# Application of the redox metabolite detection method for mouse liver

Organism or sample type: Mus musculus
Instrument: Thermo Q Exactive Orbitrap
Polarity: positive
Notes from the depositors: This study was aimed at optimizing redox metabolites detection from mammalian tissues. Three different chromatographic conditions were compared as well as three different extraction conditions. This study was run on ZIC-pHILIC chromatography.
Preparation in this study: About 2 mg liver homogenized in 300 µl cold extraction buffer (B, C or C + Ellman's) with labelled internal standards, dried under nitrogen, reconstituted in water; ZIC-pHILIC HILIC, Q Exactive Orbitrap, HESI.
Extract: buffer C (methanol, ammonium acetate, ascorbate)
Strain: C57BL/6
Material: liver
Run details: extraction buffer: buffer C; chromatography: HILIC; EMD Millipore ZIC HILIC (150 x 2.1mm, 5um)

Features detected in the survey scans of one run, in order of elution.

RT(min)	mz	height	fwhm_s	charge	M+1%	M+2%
5.87	399.346	6.3e4	9	-	-	-
5.87	306.300	6.0e4	105	-	-	-
5.87	232.129	5.2e4	10	-	-	-
5.87	199.085	4.5e4	7	-	-	-
5.90	193.155	1.6e5	12	-	-	-
5.90	455.163	1.6e5	7	-	-	-
5.90	432.086	1.3e5	9	-	-	-
5.90	202.071	1.2e5	10	-	-	-
5.90	204.107	1.1e5	21	-	-	-
5.90	509.160	1.1e5	7	-	-	-
5.90	201.087	9.2e4	13	-	-	-
5.90	204.203	9.2e4	13	-	-	-
5.90	207.080	7.8e4	19	-	-	-
5.90	110.071	6.9e4	9	-	-	-
5.90	159.138	6.1e4	20	-	-	-
5.90	283.128	6.0e4	9	-	-	-
5.90	463.147	5.4e4	72	-	-	-
5.92	204.136	2.1e5	15	-	-	-
5.92	270.085	1.5e5	24	-	-	-
5.92	373.061	1.3e5	25	-	-	-
5.92	204.200	1.1e5	19	-	-	-
5.92	264.155	1.1e5	10	-	-	-
5.92	159.117	7.3e4	51	-	-	-
5.92	312.362	7.0e4	10	-	-	-
5.92	157.061	6.1e4	18	-	-	-
5.92	432.238	5.2e4	185	-	-	-
5.95	205.120	2.4e5	15	-	-	-
5.95	852.177	1.2e5	15	-	-	-
5.95	371.315	1.2e5	343	-	-	-
5.95	179.005	7.0e4	10	-	-	-
5.95	304.248	6.0e4	80	-	-	-
5.95	91.769	5.0e4	28	-	-	-
5.97	359.103	2.8e5	15	-	-	-
5.97	130.086	2.3e5	34	-	-	-
5.97	329.025	1.2e5	22	-	-	-
5.97	106.086	1.2e5	18	-	-	-
5.97	173.165	1.1e5	28	-	-	-
5.97	137.003	1.1e5	16	-	-	-
5.97	444.332	9.9e4	37	-	-	-
5.97	336.310	9.0e4	27	-	-	-
5.97	282.221	8.7e4	146	-	-	-
5.97	204.104	8.5e4	15	-	-	-
5.97	468.389	8.4e4	278	-	-	-
5.97	395.043	8.3e4	22	-	-	-
5.97	267.134	5.9e4	12	-	-	-
5.97	99.055	5.5e4	18	-	-	-
6.00	581.132	1.5e5	16	-	-	-
6.00	462.146	1.3e5	164	-	-	-
6.00	292.066	1.0e5	12	-	-	-
6.00	153.041	8.1e4	16	-	-	-
6.00	213.160	7.4e4	252	-	-	-
6.00	380.241	7.0e4	128	-	-	-
6.02	205.120	1.6e5	7	-	-	-
6.02	188.092	1.4e5	16	-	-	-
6.02	576.410	1.3e5	116	-	-	-
6.02	137.088	9.0e4	22	-	-	-
6.02	288.191	8.0e4	15	-	-	-
6.02	144.138	7.0e4	84	-	-	-
6.05	408.148	1.4e5	12	-	-	-
6.05	285.082	1.1e5	18	-	-	-
6.05	372.151	6.9e4	16	-	-	-
6.05	234.185	6.1e4	60	-	-	-
6.07	119.093	1.8e5	18	-	-	-
6.07	327.252	6.3e4	102	-	-	-
6.10	293.074	1.8e5	12	-	-	-
6.10	424.363	9.7e4	228	-	-	-
6.10	570.456	9.5e4	18	-	-	-
6.10	218.139	9.1e4	22	-	-	-
6.10	472.339	6.6e4	30	-	-	-
6.10	192.138	6.1e4	123	-	-	-
6.10	102.055	5.5e4	9	-	-	-
6.10	265.180	4.7e4	47	-	-	-
6.12	497.133	1.8e5	22	-	-	-
6.12	473.178	1.3e5	16	-	-	-
6.12	372.065	1.2e5	22	-	-	-
6.12	176.139	1.0e5	19	-	-	-
6.12	298.346	9.2e4	15	-	-	-
6.12	159.092	8.8e4	6	-	-	-
6.12	214.180	7.2e4	53	-	-	-
6.12	166.097	6.5e4	44	-	-	-
6.12	784.582	6.1e4	15	-	-	-
6.12	191.175	5.1e4	12	-	-	-
6.15	403.305	1.1e5	202	-	-	-
6.15	519.115	6.4e4	12	-	-	-
6.15	312.362	5.0e4	44	-	-	-
6.17	479.150	1.9e5	12	-	-	-
6.17	235.148	7.7e4	12	-	-	-
6.17	493.350	7.5e4	7	-	-	-
6.20	118.095	2.8e5	18	-	-	-
6.20	227.043	2.0e5	13	-	-	-
6.20	104.053	1.5e5	16	-	-	-
6.20	146.060	1.1e5	19	-	-	-
6.20	143.082	9.7e4	18	-	-	-
6.20	394.353	8.2e4	59	-	-	-
6.20	190.084	7.8e4	9	-	-	-
6.20	708.487	7.5e4	37	-	-	-
6.20	380.337	7.3e4	36	-	-	-
6.20	194.022	7.0e4	13	-	-	-
6.20	538.163	6.7e4	39	-	-	-
6.20	761.586	6.2e4	44	-	-	-
6.20	364.341	4.7e4	10	-	-	-
6.22	84.044	1.8e5	15	-	-	-
6.22	170.970	1.5e5	12	-	-	-
6.22	233.051	9.6e4	15	-	-	-
6.22	240.142	6.7e4	24	-	-	-
6.22	518.432	5.7e4	24	-	-	-
6.22	99.055	5.1e4	17	-	-	-
6.22	210.196	3.7e4	36	-	-	-
6.25	147.076	1.5e5	15	-	-	-
6.25	249.061	1.2e5	19	-	-	-
6.25	102.055	8.1e4	18	-	-	-
6.25	337.143	2.9e4	24	-	-	-
6.27	192.050	1.2e5	45	-	-	-
6.27	173.064	1.1e5	15	-	-	-
6.27	387.176	4.6e4	8	-	-	-
6.27	930.846	3.7e4	56	-	-	-
6.30	404.236	3.5e4	45	-	-	-
6.30	197.154	3.1e4	9	-	-	-
6.32	121.040	5.7e4	93	-	-	-
6.32	432.238	4.5e4	108	-	-	-
6.32	288.144	3.6e4	11	-	-	-
6.32	291.253	3.5e4	57	-	-	-
6.32	252.123	3.3e4	36	-	-	-
6.32	284.331	3.2e4	12	-	-	-
6.32	270.217	2.5e4	11	-	-	-
6.35	161.092	4.6e4	21	-	-	-
6.35	904.829	3.9e4	60	-	-	-
6.35	139.112	3.4e4	23	-	-	-
6.35	550.217	2.4e4	8	-	-	-
6.37	234.918	3.5e4	81	-	-	-
6.37	143.107	2.8e4	24	-	-	-
6.40	316.175	1.2e5	20	-	-	-
6.40	465.377	7.6e4	104	-	-	-
6.40	176.128	7.0e4	18	-	-	-
6.40	148.025	6.3e4	115	-	-	-
6.40	114.055	3.7e4	21	-	-	-
6.40	878.813	3.5e4	20	-	-	-
6.40	128.071	3.3e4	20	-	-	-
6.40	342.212	3.3e4	18	-	-	-
6.40	850.782	3.3e4	42	-	-	-
6.40	155.154	3.2e4	15	-	-	-
6.40	449.294	3.1e4	54	-	-	-
6.40	326.378	2.7e4	11	-	-	-
6.42	162.112	5.4e4	39	-	-	-
6.42	520.436	4.9e4	137	-	-	-
6.42	244.932	3.9e4	63	-	-	-
6.42	333.300	3.3e4	47	-	-	-
6.42	115.075	3.1e4	51	-	-	-
6.42	417.376	2.2e4	9	-	-	-
6.45	174.112	3.2e4	32	-	-	-
6.47	201.087	1.0e5	20	-	-	-
6.47	218.113	7.9e4	18	-	-	-
6.47	242.284	3.2e4	41	-	-	-
6.47	144.987	2.9e4	41	-	-	-
6.47	329.159	2.7e4	11	-	-	-
6.47	168.946	2.3e4	18	-	-	-
6.47	200.201	2.3e4	14	-	-	-
6.50	838.163	2.5e5	23	-	-	-
6.50	319.136	1.2e5	20	-	-	-
6.50	295.128	1.2e5	21	-	-	-
6.50	876.799	5.3e4	27	-	-	-
6.50	840.164	3.6e4	15	-	-	-
6.50	142.086	3.4e4	29	-	-	-
6.50	408.368	3.3e4	71	-	-	-
6.50	187.096	3.0e4	12	-	-	-
6.50	173.119	2.9e4	15	-	-	-
6.50	808.581	2.4e4	20	-	-	-
6.50	247.226	2.3e4	9	-	-	-
6.52	111.055	1.3e5	20	-	-	-
6.52	251.047	4.1e4	97	-	-	-
6.52	601.523	2.6e4	11	-	-	-
6.55	157.054	3.0e4	12	-	-	-
6.55	510.311	2.7e4	26	-	-	-
6.57	244.092	9.9e4	21	-	-	-
6.57	839.166	9.0e4	21	-	-	-
6.57	159.076	5.1e4	20	-	-	-
6.57	275.159	4.5e4	14	-	-	-
6.57	305.303	3.4e4	12	-	-	-
6.57	557.246	3.0e4	23	-	-	-
6.57	173.154	2.8e4	26	-	-	-
6.57	158.058	2.7e4	11	-	-	-
6.57	665.466	2.6e4	14	-	-	-
6.60	112.051	9.5e4	21	-	-	-
6.60	138.061	5.0e4	23	-	-	-
6.60	860.142	4.2e4	18	-	-	-
6.60	430.570	4.2e4	20	-	-	-
6.60	169.122	3.3e4	63	-	-	-
6.60	822.752	2.9e4	35	-	-	-
6.60	170.118	2.7e4	53	-	-	-
6.60	123.080	2.6e4	12	-	-	-
6.60	305.171	2.5e4	24	-	-	-
6.60	444.308	2.5e4	12	-	-	-
6.62	205.118	1.7e5	17	-	-	-
6.62	244.079	1.4e5	45	-	-	-
6.62	191.103	1.2e5	23	-	-	-
6.62	196.980	1.0e5	29	-	-	-
6.62	266.074	9.4e4	14	-	-	-
6.62	340.972	4.3e4	29	-	-	-
6.62	473.102	2.3e4	14	-	-	-
6.65	451.007	7.3e4	20	-	-	-
6.65	195.061	4.5e4	14	-	-	-
6.65	186.185	3.6e4	98	-	-	-
6.65	358.201	3.2e4	23	-	-	-
6.67	229.154	9.8e4	20	-	-	-
6.67	222.097	5.8e4	26	-	-	-
6.67	190.972	3.3e4	20	-	-	-
6.67	269.113	3.1e4	32	-	-	-
6.70	174.998	2.7e5	26	-	-	-
6.70	204.087	1.5e5	62	-	-	-
6.70	119.086	1.2e5	30	-	-	-
6.70	408.273	7.8e4	65	-	-	-
6.70	573.492	7.4e4	139	-	-	-
6.70	245.161	7.3e4	18	-	-	-
6.70	170.165	5.9e4	62	-	-	-
6.70	186.076	4.9e4	50	-	-	-
6.70	289.273	4.1e4	100	-	-	-
6.70	400.305	3.9e4	136	-	-	-
6.70	214.253	3.8e4	75	-	-	-
6.70	133.105	3.7e4	15	-	-	-
6.70	225.196	3.5e4	32	-	-	-
6.70	217.068	3.3e4	9	-	-	-
6.70	752.513	3.3e4	50	-	-	-
6.70	322.187	3.2e4	17	-	-	-
6.70	185.117	3.1e4	27	-	-	-
6.70	155.118	3.0e4	62	-	-	-
6.70	306.118	2.9e4	14	-	-	-
6.70	284.331	2.9e4	42	-	-	-
6.70	352.124	2.8e4	9	-	-	-
6.70	125.096	2.8e4	35	-	-	-
6.70	685.202	2.7e4	24	-	-	-
6.70	127.075	2.7e4	20	-	-	-
6.70	372.319	2.5e4	14	-	-	-
6.70	197.059	2.4e4	17	-	-	-
6.70	260.053	2.4e4	15	-	-	-
6.70	158.190	2.3e4	26	-	-	-
6.72	261.144	2.4e5	18	-	-	-
6.72	187.108	1.1e5	21	-	-	-
6.72	156.138	4.9e4	56	-	-	-
6.75	246.095	4.6e4	35	-	-	-
6.75	389.031	3.3e4	11	-	-	-
6.75	496.420	2.8e4	41	-	-	-
6.75	194.048	2.8e4	20	-	-	-
6.75	385.256	2.8e4	9	-	-	-
6.77	367.143	9.2e4	20	-	-	-
6.77	631.122	6.8e4	12	-	-	-
6.77	185.165	5.8e4	42	-	-	-
6.77	267.058	5.2e4	20	-	-	-
6.77	220.118	4.0e4	21	-	-	-
6.77	360.201	4.0e4	14	-	-	-
6.77	198.099	3.5e4	14	-	-	-
6.77	220.133	3.1e4	36	-	-	-
6.77	292.175	3.1e4	11	-	-	-
6.77	535.265	2.6e4	30	-	-	-
6.77	878.813	2.3e4	9	-	-	-
6.80	282.119	1.9e5	21	1	12	-
6.80	224.113	6.5e4	24	-	-	-
6.80	190.997	5.4e4	14	-	-	-
6.80	378.357	2.6e4	20	-	-	-
6.80	236.149	2.5e4	8	-	-	-
6.80	196.126	2.3e4	18	-	-	-
6.82	197.005	2.6e5	20	-	-	-
6.82	188.128	2.0e5	23	-	-	-
6.82	218.986	1.1e5	20	-	-	-
6.82	153.041	9.4e4	21	-	-	-
6.82	282.083	5.4e4	15	-	-	-
6.82	362.211	4.1e4	62	-	-	-
6.82	549.413	3.8e4	38	-	-	-
6.82	270.315	3.4e4	63	-	-	-
6.82	172.141	3.2e4	53	-	-	-
6.82	247.226	2.8e4	21	-	-	-
6.82	326.378	2.7e4	14	-	-	-
6.82	156.991	2.3e4	11	-	-	-
6.85	207.159	6.3e4	173	-	-	-
6.85	212.978	6.3e4	14	-	-	-
6.85	186.160	3.6e4	51	-	-	-
6.85	214.191	3.4e4	54	-	-	-
6.85	277.179	2.3e4	29	-	-	-
6.85	273.253	2.3e4	8	-	-	-
6.87	127.050	2.6e5	18	-	-	-
6.87	521.381	6.9e4	95	-	-	-
6.87	234.982	2.5e4	18	-	-	-
6.90	119.085	9.7e4	14	-	-	-
6.90	188.103	5.3e4	20	-	-	-
6.90	314.160	2.8e4	24	-	-	-
6.93	160.097	1.4e5	21	-	-	-
6.93	229.118	2.8e4	14	-	-	-
6.93	155.154	2.8e4	35	-	-	-
6.95	304.102	2.2e5	18	1	14	-
6.95	175.071	1.9e5	17	-	-	-
6.95	197.053	8.8e4	20	-	-	-
6.95	456.162	3.4e4	14	-	-	-
6.95	154.086	3.1e4	27	-	-	-
6.95	81.045	2.4e4	20	-	-	-
6.95	131.118	2.4e4	14	-	-	-
6.95	185.154	2.3e4	6	-	-	-
6.98	302.159	2.8e5	17	1	15	-
6.98	158.045	1.2e5	17	-	-	-
6.98	144.927	9.5e4	78	-	-	-
6.98	306.300	3.3e4	51	-	-	-
6.98	287.221	2.6e4	17	-	-	-
6.98	759.221	2.4e4	15	-	-	-
7.00	232.154	1.5e5	9	-	-	-
7.00	118.090	4.0e4	21	-	-	-
7.00	376.059	3.4e4	20	-	-	-
7.00	120.091	2.7e4	11	-	-	-
7.03	257.074	5.2e4	17	-	-	-
7.03	77.091	4.7e4	20	-	-	-
7.03	230.006	3.8e4	44	-	-	-
7.03	355.284	3.4e4	83	-	-	-
7.03	129.102	3.3e4	15	-	-	-
7.03	171.090	2.9e4	12	-	-	-
7.05	162.050	1.6e5	20	-	-	-
7.05	120.066	1.4e5	24	-	-	-
7.05	288.203	1.1e5	29	-	-	-
7.05	192.074	8.2e4	20	-	-	-
7.05	202.043	8.0e4	20	-	-	-
7.05	177.087	7.7e4	17	-	-	-
7.05	217.118	7.1e4	30	-	-	-
7.05	600.519	6.0e4	125	-	-	-
7.05	225.196	3.2e4	18	-	-	-
7.05	280.105	3.0e4	15	-	-	-
7.05	168.138	2.9e4	48	-	-	-
7.05	216.123	2.9e4	26	-	-	-
7.05	168.066	2.6e4	15	-	-	-
7.05	84.081	2.5e4	12	-	-	-
7.08	390.076	6.6e4	18	-	-	-
7.08	588.447	6.1e4	47	-	-	-
7.08	238.087	3.7e4	15	-	-	-
7.08	268.014	3.3e4	12	-	-	-
7.08	217.107	2.5e4	6	-	-	-
7.10	124.100	1.9e5	18	-	-	-
7.10	118.082	4.1e4	17	-	-	-
7.10	305.120	3.8e4	11	-	-	-
7.10	237.052	3.4e4	14	-	-	-
7.10	142.086	2.9e4	23	-	-	-
7.10	229.199	2.8e4	11	-	-	-
7.10	234.134	2.5e4	15	-	-	-
7.10	111.117	2.5e4	9	-	-	-
7.13	322.054	1.0e5	26	-	-	-
7.13	176.092	3.3e4	9	-	-	-
7.13	277.237	3.0e4	21	-	-	-
7.13	103.956	2.4e4	9	-	-	-
7.13	226.097	2.4e4	26	-	-	-
7.15	332.170	8.7e4	15	-	-	-
7.15	147.047	3.7e4	14	-	-	-
7.15	230.175	3.3e4	20	-	-	-
7.18	227.114	6.0e4	18	-	-	-
7.18	194.175	6.0e4	158	-	-	-
7.18	616.478	3.9e4	21	-	-	-
7.18	211.169	3.4e4	33	-	-	-
7.18	217.155	3.3e4	9	-	-	-
7.18	244.094	3.0e4	11	-	-	-
7.20	830.128	9.4e4	17	-	-	-
7.20	439.101	7.9e4	18	-	-	-
7.20	164.074	3.0e4	11	-	-	-
7.20	405.300	3.0e4	11	-	-	-
7.20	181.122	2.5e4	12	-	-	-
7.20	234.043	2.5e4	12	-	-	-
7.20	358.201	2.4e4	18	-	-	-
7.20	87.351	2.3e4	6	-	-	-
7.23	808.146	1.8e5	17	1	29	-
7.23	202.922	3.4e4	20	-	-	-
7.23	621.439	3.1e4	80	-	-	-
7.25	257.124	9.2e4	36	-	-	-
7.25	147.076	3.9e4	33	-	-	-
7.25	457.112	3.7e4	12	-	-	-
7.25	162.998	3.4e4	92	-	-	-
7.25	326.378	2.7e4	27	-	-	-
7.28	339.264	2.8e5	6	1	19	-
7.28	207.057	1.9e5	6	-	-	-
7.28	232.154	1.6e5	9	-	-	-
7.28	125.015	1.5e5	8	-	-	-
7.28	226.081	1.3e5	9	-	-	-
7.28	824.148	8.2e4	17	-	-	-
7.28	116.065	7.8e4	15	-	-	-
7.28	294.227	6.6e4	84	-	-	-
7.28	179.063	6.3e4	24	-	-	-
7.28	309.227	5.2e4	69	-	-	-
7.28	496.340	4.9e4	26	-	-	-
7.28	144.029	4.5e4	20	-	-	-
7.28	557.246	4.4e4	11	-	-	-
7.28	285.102	4.3e4	12	-	-	-
7.28	422.338	4.1e4	71	-	-	-
7.28	220.133	4.1e4	11	-	-	-
7.28	211.180	3.6e4	78	-	-	-
7.28	175.133	3.5e4	26	-	-	-
7.28	287.221	3.3e4	90	-	-	-
7.28	509.324	3.3e4	33	-	-	-
7.28	198.112	3.1e4	63	-	-	-
7.28	831.130	3.1e4	11	-	-	-
7.28	810.598	2.9e4	51	-	-	-
7.30	327.078	5.9e4	110	-	-	-
7.30	310.176	5.2e4	23	-	-	-
7.30	252.009	4.1e4	21	-	-	-
7.30	275.258	3.5e4	98	-	-	-
7.30	580.322	3.0e4	36	-	-	-
7.30	280.162	2.8e4	38	-	-	-
7.30	217.107	2.5e4	11	-	-	-
7.33	225.072	1.7e5	23	-	-	-
7.33	241.117	1.1e5	20	-	-	-
